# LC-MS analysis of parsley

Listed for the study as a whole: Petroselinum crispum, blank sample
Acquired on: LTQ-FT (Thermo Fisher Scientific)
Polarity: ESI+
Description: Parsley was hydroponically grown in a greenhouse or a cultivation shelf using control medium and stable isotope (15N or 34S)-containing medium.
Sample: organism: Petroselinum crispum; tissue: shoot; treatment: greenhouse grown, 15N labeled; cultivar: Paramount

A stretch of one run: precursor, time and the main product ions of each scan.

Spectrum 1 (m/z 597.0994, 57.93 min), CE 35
mass/charge:
222.944 389.055 433.012 435.473 467.201 511.229 553.170 578.368 579.407 588.442
INTENSITY:
4 18 100 9 5 10 69 11 14 7

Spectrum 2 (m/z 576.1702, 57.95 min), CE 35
mass/charge:
288.947 380.210 395.214 396.150 419.476 515.368 519.184 541.855 559.033 559.900
INTENSITY:
6 4 92 100 5 6 4 6 71 6

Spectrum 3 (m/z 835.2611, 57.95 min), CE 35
mass/charge:
271.080 272.147 433.065 501.131 519.095 520.070 521.146 569.303 587.198 816.998
INTENSITY:
93 6 12 4 100 7 8 3 9 3

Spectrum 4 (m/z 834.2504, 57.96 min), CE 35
mass/charge:
271.021 271.986 433.068 434.159 519.093 520.204 585.227 586.289
INTENSITY:
64 41 4 8 59 100 10 18

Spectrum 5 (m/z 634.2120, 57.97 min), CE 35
mass/charge:
255.180 271.101 309.217 503.110 505.133 553.353 591.248 599.413 617.158 619.128
INTENSITY:
16 17 7 14 11 10 42 11 100 10

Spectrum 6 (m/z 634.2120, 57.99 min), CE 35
mass/charge:
291.261 311.234 453.076 508.290 587.858 590.368 601.944 609.309 616.233 622.777
INTENSITY:
8 6 55 6 21 5 10 6 100 9

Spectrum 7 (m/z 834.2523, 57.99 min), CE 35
mass/charge:
271.094 272.105 432.982 434.140 519.132 520.109 568.192 585.003 586.216 816.423
INTENSITY:
82 41 4 5 72 100 4 4 18 8

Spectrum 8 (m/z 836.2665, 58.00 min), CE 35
mass/charge:
271.067 272.080 433.085 434.142 475.134 519.066 520.127 588.215 749.924 818.247
INTENSITY:
100 58 12 8 5 73 95 15 4 3

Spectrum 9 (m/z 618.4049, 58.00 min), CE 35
mass/charge:
264.738 309.016 348.908 456.336 537.182 572.065 574.219 599.950 601.133 609.821
INTENSITY:
18 10 11 12 11 19 13 74 100 10

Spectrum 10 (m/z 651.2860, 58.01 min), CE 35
mass/charge:
271.050 433.107 475.055 519.063 521.180 565.113 575.359 633.100
INTENSITY:
100 6 4 62 9 6 3 3

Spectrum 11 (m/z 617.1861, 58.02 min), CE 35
mass/charge:
403.001 405.288 557.655 567.365 571.479 572.976 573.715 580.600 585.029 599.134
INTENSITY:
12 12 11 12 18 15 16 12 18 100

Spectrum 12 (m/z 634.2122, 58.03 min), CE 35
mass/charge:
291.191 452.840 469.426 475.308 590.284 598.624 602.425 615.147 616.341 617.135
INTENSITY:
15 37 7 7 33 7 8 21 100 11

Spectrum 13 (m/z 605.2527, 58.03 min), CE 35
mass/charge:
407.235 451.163 515.424 543.244 559.309 561.344 569.194 587.180
INTENSITY:
4 16 4 33 6 6 34 100

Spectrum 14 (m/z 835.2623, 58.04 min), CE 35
mass/charge:
271.018 272.045 433.096 434.103 476.252 519.082 520.073 588.180 750.135 818.228
INTENSITY:
78 56 8 11 4 63 100 13 5 4

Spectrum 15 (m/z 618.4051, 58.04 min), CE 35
mass/charge:
216.932 221.081 234.818 278.952 308.998 353.049 555.983 588.256 600.024 601.163
INTENSITY:
18 16 22 16 17 12 9 8 40 100

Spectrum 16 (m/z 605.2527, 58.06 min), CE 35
mass/charge:
451.128 515.181 543.275 559.263 561.291 569.254 587.267
INTENSITY:
15 6 28 4 5 31 100

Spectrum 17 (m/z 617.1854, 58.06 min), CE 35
mass/charge:
251.232 253.173 435.201 454.835 455.465 518.391 557.024 573.260 598.409 599.214
INTENSITY:
14 20 16 14 16 11 26 54 31 100

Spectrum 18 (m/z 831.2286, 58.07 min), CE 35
mass/charge:
271.096 286.079 301.122 313.134 433.250 519.084 583.294 813.080
INTENSITY:
48 3 45 4 6 100 26 12

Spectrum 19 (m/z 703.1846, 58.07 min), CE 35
mass/charge:
380.057 419.479 477.342 491.110 566.153 607.215 649.361 659.205 667.237 685.304
INTENSITY:
58 34 27 68 25 27 27 47 75 100

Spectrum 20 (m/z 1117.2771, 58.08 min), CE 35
mass/charge:
355.166 585.347 617.218 751.643 807.745 885.258 935.121 1030.646 1073.574 1087.602
INTENSITY:
26 54 100 73 64 25 35 49 30 28

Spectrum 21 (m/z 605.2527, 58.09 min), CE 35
mass/charge:
451.118 452.278 516.199 544.228 560.178 562.188 570.228 588.199
INTENSITY:
4 10 4 28 6 5 35 100

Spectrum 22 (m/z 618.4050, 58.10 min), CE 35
mass/charge:
191.080 278.770 317.170 366.382 441.474 495.128 575.265 587.148 601.245 602.185
INTENSITY:
8 9 10 9 8 14 21 8 100 30

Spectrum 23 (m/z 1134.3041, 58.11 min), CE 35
mass/charge:
602.546 809.604 836.478 934.823 936.233 967.637 985.892 1002.519 1074.385 1102.457
INTENSITY:
20 59 100 41 25 26 25 42 19 75

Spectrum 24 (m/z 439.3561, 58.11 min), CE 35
mass/charge:
189.188 191.224 201.154 203.207 205.115 217.277 231.153 249.185 393.362 421.326
INTENSITY:
5 100 7 38 7 9 7 16 31 21

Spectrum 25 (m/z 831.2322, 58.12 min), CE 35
mass/charge:
271.073 286.253 301.110 313.105 433.024 519.044 525.333 583.325 787.391 813.252
INTENSITY:
57 5 91 5 6 100 4 36 4 7

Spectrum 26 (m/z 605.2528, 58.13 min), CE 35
mass/charge:
451.182 452.158 516.151 544.269 560.257 562.307 570.288 588.239
INTENSITY:
4 12 5 30 5 4 33 100

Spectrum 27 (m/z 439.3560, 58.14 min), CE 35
mass/charge:
191.127 201.179 203.166 205.224 217.236 231.172 247.147 249.164 393.353 421.323
INTENSITY:
100 11 35 8 16 7 7 15 28 19

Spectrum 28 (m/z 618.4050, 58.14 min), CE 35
mass/charge:
286.069 325.254 485.115 536.289 553.282 557.227 575.300 585.068 601.193 602.149
INTENSITY:
9 12 9 9 11 11 36 12 100 39

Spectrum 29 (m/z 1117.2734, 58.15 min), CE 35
mass/charge:
341.137 379.223 417.457 533.433 617.135 817.471 894.610 1062.905 1081.538 1085.705
INTENSITY:
34 32 34 100 23 28 17 17 29 50

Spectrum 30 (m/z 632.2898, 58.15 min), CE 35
mass/charge:
231.145 249.076 266.836 478.940 496.770 514.500 532.071 588.115 596.763 614.259
INTENSITY:
32 99 58 33 61 16 15 100 13 43

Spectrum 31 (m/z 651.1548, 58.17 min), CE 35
mass/charge:
271.029 272.180 404.074 434.126 476.153 519.078 520.092 521.129 566.131 633.625
INTENSITY:
89 100 5 8 3 25 81 7 12 5

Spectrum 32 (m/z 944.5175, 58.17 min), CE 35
mass/charge:
333.057 519.041 519.969 522.276 735.771 843.931 875.529 916.579 926.766 931.035
INTENSITY:
30 51 100 31 30 68 77 30 30 70

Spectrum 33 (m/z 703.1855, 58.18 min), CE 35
mass/charge:
490.671 491.379 540.252 541.127 616.995 626.269 659.218 667.307 684.866 685.664
INTENSITY:
95 83 32 41 32 38 42 71 100 50

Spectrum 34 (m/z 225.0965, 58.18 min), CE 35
mass/charge:
105.036 164.978 179.102 182.960 183.928 189.095 196.966 206.969 208.061 208.977
INTENSITY:
7 17 20 10 23 11 22 100 9 21

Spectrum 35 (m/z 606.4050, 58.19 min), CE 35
mass/charge:
451.287 452.242 516.349 544.374 560.261 562.322 570.225 588.191
INTENSITY:
4 11 3 24 5 5 29 100

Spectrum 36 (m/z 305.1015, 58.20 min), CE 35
mass/charge:
203.021
INTENSITY:
100

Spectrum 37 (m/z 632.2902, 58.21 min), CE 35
mass/charge:
203.126 231.091 249.027 267.079 478.813 496.997 514.545 531.951 588.203 614.435
INTENSITY:
11 19 80 13 31 60 20 15 100 46

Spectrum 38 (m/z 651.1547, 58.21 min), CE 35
mass/charge:
271.073 272.084 434.233 476.087 519.153 520.142 565.921 634.325
INTENSITY:
100 99 4 7 23 90 9 4

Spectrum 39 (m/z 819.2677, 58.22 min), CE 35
mass/charge:
271.120 519.227 535.282 783.197 801.248
INTENSITY:
19 17 6 4 100

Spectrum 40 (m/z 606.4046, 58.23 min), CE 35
mass/charge:
451.268 452.219 516.283 544.221 560.238 562.293 570.225 588.237
INTENSITY:
4 11 3 26 7 4 29 100

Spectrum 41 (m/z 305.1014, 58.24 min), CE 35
mass/charge:
203.021
INTENSITY:
100

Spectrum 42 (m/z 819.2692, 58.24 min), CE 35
mass/charge:
271.139 432.829 519.160 553.125 571.293 643.438 787.248 800.542 801.144
INTENSITY:
15 4 21 4 4 3 8 12 100

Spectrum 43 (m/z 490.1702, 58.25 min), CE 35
mass/charge:
265.159 327.196 358.732 368.137 378.847 387.229 454.238 462.555 472.247 473.293
INTENSITY:
20 13 23 19 21 15 26 12 41 100

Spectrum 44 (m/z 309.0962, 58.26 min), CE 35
mass/charge:
126.944 147.052 203.085 213.118 245.121 251.233 263.097 281.086 290.320 291.158
INTENSITY:
12 100 24 78 10 9 16 8 12 63

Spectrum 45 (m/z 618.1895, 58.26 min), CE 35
mass/charge:
191.113 217.005 235.162 251.091 349.138 454.972 574.465 598.927 600.181 601.091
INTENSITY:
14 21 14 18 16 13 27 21 100 74

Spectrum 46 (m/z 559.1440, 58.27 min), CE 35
mass/charge:
275.183 346.651 395.189 433.160 498.425 499.412 523.090 526.528 541.142 549.442
INTENSITY:
10 10 16 18 10 13 10 10 100 10

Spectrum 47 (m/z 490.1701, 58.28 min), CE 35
mass/charge:
224.791 253.224 265.316 277.111 342.041 426.235 449.400 471.731 472.424 473.257
INTENSITY:
14 25 14 14 22 13 13 38 75 100

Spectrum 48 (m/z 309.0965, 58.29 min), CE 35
mass/charge:
146.968 164.923 203.054 211.182 213.085 263.278 273.087 281.063 290.205 291.199
INTENSITY:
100 8 13 5 50 8 8 6 5 38

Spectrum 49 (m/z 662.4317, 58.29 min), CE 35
mass/charge:
254.916 272.006 279.088 367.198 370.209 389.172 481.063 630.386 644.429 645.168
INTENSITY:
24 33 24 19 17 28 92 26 77 100

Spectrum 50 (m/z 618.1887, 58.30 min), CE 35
mass/charge:
265.018 305.127 322.978 350.074 377.235 470.990 573.463 599.572 600.484 601.260
INTENSITY:
20 18 28 20 19 18 48 25 100 60

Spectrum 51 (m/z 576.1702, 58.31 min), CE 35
mass/charge:
394.469 395.140 557.025 558.255
INTENSITY:
22 100 5 20

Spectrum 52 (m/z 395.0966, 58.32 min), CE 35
mass/charge:
119.081 126.948 147.019 165.072 231.060 291.170 377.078
INTENSITY:
4 3 100 5 6 12 16

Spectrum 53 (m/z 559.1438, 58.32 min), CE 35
mass/charge:
393.286 397.044 478.356 513.226 515.322 523.282 527.417 531.025 540.305 541.253
INTENSITY:
16 25 17 23 20 36 26 26 34 100

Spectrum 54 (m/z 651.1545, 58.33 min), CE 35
mass/charge:
271.042 433.043 475.159 519.104 565.229
INTENSITY:
100 6 4 63 3

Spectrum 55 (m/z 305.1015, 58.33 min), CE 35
mass/charge:
203.016 204.008
INTENSITY:
100 95

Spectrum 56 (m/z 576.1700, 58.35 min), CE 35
mass/charge:
395.216 531.220 557.347 558.193
INTENSITY:
100 4 7 11

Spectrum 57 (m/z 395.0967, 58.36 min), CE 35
mass/charge:
118.924 146.948 165.021 231.095 291.137 377.071
INTENSITY:
5 100 4 6 11 15

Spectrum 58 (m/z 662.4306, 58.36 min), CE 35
mass/charge:
255.165 265.076 304.811 358.916 396.853 479.883 481.198 618.040 630.369 645.024
INTENSITY:
17 14 12 60 11 12 78 19 15 100

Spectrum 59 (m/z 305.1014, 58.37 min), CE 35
mass/charge:
203.120 203.993
INTENSITY:
73 100

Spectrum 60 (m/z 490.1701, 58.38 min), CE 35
mass/charge:
213.133 257.134 285.155 345.269 373.083 417.139 429.247 455.183 473.122 474.373
INTENSITY:
8 10 8 11 13 8 14 22 100 9

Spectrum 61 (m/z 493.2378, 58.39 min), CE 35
mass/charge:
149.058 202.983 221.055 271.059 311.017 353.316 385.269 403.231 457.202 475.197
INTENSITY:
12 7 13 28 19 14 17 8 8 100

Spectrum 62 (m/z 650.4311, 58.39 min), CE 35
mass/charge:
271.069 293.141 310.175 322.928 336.892 381.131 398.282 425.082 519.142 632.297
INTENSITY:
100 36 24 26 59 74 25 53 41 52

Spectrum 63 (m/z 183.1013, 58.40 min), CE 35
mass/charge:
98.889 128.936 139.026 141.949 147.069 164.972
INTENSITY:
7 5 4 3 31 100

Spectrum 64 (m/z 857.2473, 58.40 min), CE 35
mass/charge:
271.063 313.174 321.226 519.055 591.192 609.284 813.000 821.320 839.143
INTENSITY:
62 4 3 100 6 4 4 5 25

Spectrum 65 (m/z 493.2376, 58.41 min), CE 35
mass/charge:
149.013 203.140 221.075 271.095 311.103 353.199 385.213 387.270 457.159 475.184
INTENSITY:
16 7 14 28 16 13 16 8 10 100

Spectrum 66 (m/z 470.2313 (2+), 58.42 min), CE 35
mass/charge:
263.827 388.875 409.296 415.722 425.567 442.853 452.208 544.272 776.291 777.362
INTENSITY:
15 100 12 8 10 15 17 17 25 10

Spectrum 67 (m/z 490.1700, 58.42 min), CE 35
mass/charge:
256.977 270.964 293.040 345.209 373.105 411.193 429.209 455.262 473.222 474.226
INTENSITY:
11 13 10 10 9 26 24 31 100 8

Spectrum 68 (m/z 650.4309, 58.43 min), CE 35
mass/charge:
271.047 322.783 336.885 366.851 380.876 398.264 425.094 442.116 519.187 632.346
INTENSITY:
94 29 43 32 100 31 93 31 52 48

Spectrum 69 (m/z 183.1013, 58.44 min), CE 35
mass/charge:
99.006 128.976 138.964 146.971 164.948
INTENSITY:
8 5 4 28 100

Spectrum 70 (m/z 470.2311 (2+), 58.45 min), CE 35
mass/charge:
233.197 263.905 379.409 388.618 389.293 430.693 544.189 545.244 776.421 777.250
INTENSITY:
10 22 11 100 86 13 29 42 41 27

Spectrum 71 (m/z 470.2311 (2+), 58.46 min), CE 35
mass/charge:
264.145 389.242 443.218 452.256 461.168 545.360 777.407 778.453
INTENSITY:
8 87 3 17 23 19 100 3

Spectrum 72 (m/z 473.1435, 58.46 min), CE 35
mass/charge:
177.092 216.946 308.154 309.297 327.113 345.204 411.313 429.348 455.318 456.385
INTENSITY:
12 23 11 26 11 14 22 12 100 14

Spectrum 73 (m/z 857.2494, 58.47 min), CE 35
mass/charge:
271.023 433.180 519.085 591.118 609.224 839.027
INTENSITY:
76 5 100 5 11 22

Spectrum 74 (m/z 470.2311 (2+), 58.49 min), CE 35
mass/charge:
264.140 389.225 424.816 431.387 434.020 443.393 452.267 461.139 545.243 777.358
INTENSITY:
12 81 5 4 4 7 9 33 23 100

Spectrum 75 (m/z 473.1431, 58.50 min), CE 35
mass/charge:
271.210 291.330 309.052 344.845 351.382 413.238 431.311 455.401 456.401 463.924
INTENSITY:
25 27 28 14 14 17 14 100 15 37

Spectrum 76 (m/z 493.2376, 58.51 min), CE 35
mass/charge:
149.073 271.004 272.152 311.076 312.094 354.308 386.048 388.251 458.258 476.221
INTENSITY:
8 20 14 9 13 8 18 8 9 100

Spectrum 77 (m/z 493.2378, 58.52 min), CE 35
mass/charge:
221.033 270.969 272.123 311.040 312.151 354.287 386.150 388.278 458.184 476.137
INTENSITY:
7 15 15 8 10 8 15 8 8 100

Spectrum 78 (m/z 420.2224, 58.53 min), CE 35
mass/charge:
137.075 153.991 231.006 248.855 284.013 304.227 319.038 363.411 384.938 402.451
INTENSITY:
66 6 20 46 100 7 22 5 8 15

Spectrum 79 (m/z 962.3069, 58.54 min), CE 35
mass/charge:
356.319 410.895 501.977 704.647 786.166 800.496 806.389 831.997
INTENSITY:
69 44 72 52 72 100 64 56

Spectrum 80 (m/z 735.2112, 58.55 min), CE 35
mass/charge:
271.055 272.028 273.081 433.080 488.256 519.030 520.164 521.149 651.101 719.050
INTENSITY:
100 71 34 4 4 21 45 47 11 4

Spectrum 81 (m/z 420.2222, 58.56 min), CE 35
mass/charge:
137.029 154.150 230.737 248.812 284.097 319.032 328.201 356.958 384.973 402.160
INTENSITY:
38 5 11 47 100 19 5 7 13 10

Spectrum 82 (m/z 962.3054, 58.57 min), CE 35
mass/charge:
327.297 404.244 437.946 582.020 613.084 705.120 908.368 944.201 944.964
INTENSITY:
63 59 63 36 59 71 54 75 100

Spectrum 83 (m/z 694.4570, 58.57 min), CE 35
mass/charge:
234.891 292.998 322.958 337.075 367.041 381.040 425.011 468.770 469.403 676.256
INTENSITY:
31 42 35 37 28 86 100 41 27 46

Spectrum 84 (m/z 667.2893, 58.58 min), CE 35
mass/charge:
451.229 477.191 495.145 509.253 591.205 599.167 617.226 631.220 635.151 649.248
INTENSITY:
12 6 8 15 4 5 14 6 100 5

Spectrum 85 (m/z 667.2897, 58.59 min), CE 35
mass/charge:
451.320 477.154 495.074 509.103 591.242 617.247 631.258 634.544 635.158 649.201
INTENSITY:
10 6 7 19 5 13 8 12 100 6

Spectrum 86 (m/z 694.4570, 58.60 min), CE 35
mass/charge:
278.970 293.032 310.253 323.050 336.896 367.133 380.935 424.988 469.100 676.239
INTENSITY:
46 38 43 39 53 36 83 100 45 65

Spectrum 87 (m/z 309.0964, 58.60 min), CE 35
mass/charge:
146.958 147.974 164.983 204.089 214.049 267.196 280.055 283.222 292.192 300.950
INTENSITY:
58 100 11 18 20 9 11 11 61 13

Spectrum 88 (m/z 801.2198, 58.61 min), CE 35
mass/charge:
270.993 286.058 301.065
INTENSITY:
16 9 100

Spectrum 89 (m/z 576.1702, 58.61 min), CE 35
mass/charge:
395.220 396.140 420.170 491.188 531.154 541.363 545.264 558.377 559.185 559.889
INTENSITY:
72 100 15 13 27 13 11 22 68 15

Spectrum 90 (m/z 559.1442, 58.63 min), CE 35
mass/charge:
395.233 396.070 408.504 447.229 462.026 478.515 479.261 494.958 541.445 542.427
INTENSITY:
24 39 20 19 12 13 16 21 100 49

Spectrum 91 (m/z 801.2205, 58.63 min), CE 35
mass/charge:
271.041 286.111 301.111
INTENSITY:
12 7 100

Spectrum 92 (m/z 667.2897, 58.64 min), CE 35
mass/charge:
451.427 452.253 478.357 496.092 510.161 618.183 632.170 635.608 636.327 650.283
INTENSITY:
5 6 6 9 14 14 9 15 100 6

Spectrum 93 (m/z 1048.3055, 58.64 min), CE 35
mass/charge:
379.254 511.412 566.633 640.466 720.496 868.293 886.337 897.041 916.147 1030.621
INTENSITY:
27 22 26 47 25 100 37 20 37 22

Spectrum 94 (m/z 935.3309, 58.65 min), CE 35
mass/charge:
339.176 398.902 411.339 439.338 459.040 597.149 648.964 772.651 791.255 917.374
INTENSITY:
47 30 29 35 40 75 34 41 32 100

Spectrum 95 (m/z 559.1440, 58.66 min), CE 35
mass/charge:
333.396 395.124 396.107 410.837 478.723 510.569 523.082 541.283 542.313 551.474
INTENSITY:
66 100 69 58 97 40 54 72 64 72

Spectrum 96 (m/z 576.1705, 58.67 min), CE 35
mass/charge:
248.993 287.263 295.168 394.917 396.125 439.459 530.795 541.242 558.884 559.641
INTENSITY:
7 10 8 61 100 7 13 19 65 29

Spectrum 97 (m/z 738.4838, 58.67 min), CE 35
mass/charge:
271.041 272.036 273.136 274.128 380.900 424.879 520.179 521.148 522.039 652.078
INTENSITY:
100 97 71 24 13 12 41 44 87 18

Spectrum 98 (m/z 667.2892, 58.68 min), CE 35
mass/charge:
451.270 452.189 477.293 478.228 495.879 510.131 618.279 632.090 636.135 650.199
INTENSITY:
4 9 3 5 7 13 13 6 100 7

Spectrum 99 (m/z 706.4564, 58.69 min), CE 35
mass/charge:
366.954 451.279 454.778 525.073 542.922 544.405 661.971 674.368 675.148 688.512
INTENSITY:
7 8 7 7 7 13 7 100 8 39

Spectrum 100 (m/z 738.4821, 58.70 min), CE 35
mass/charge:
271.071 272.033 273.050 274.166 425.071 520.187 521.120 522.126 652.181 720.193
INTENSITY:
80 100 65 33 17 29 40 61 22 13
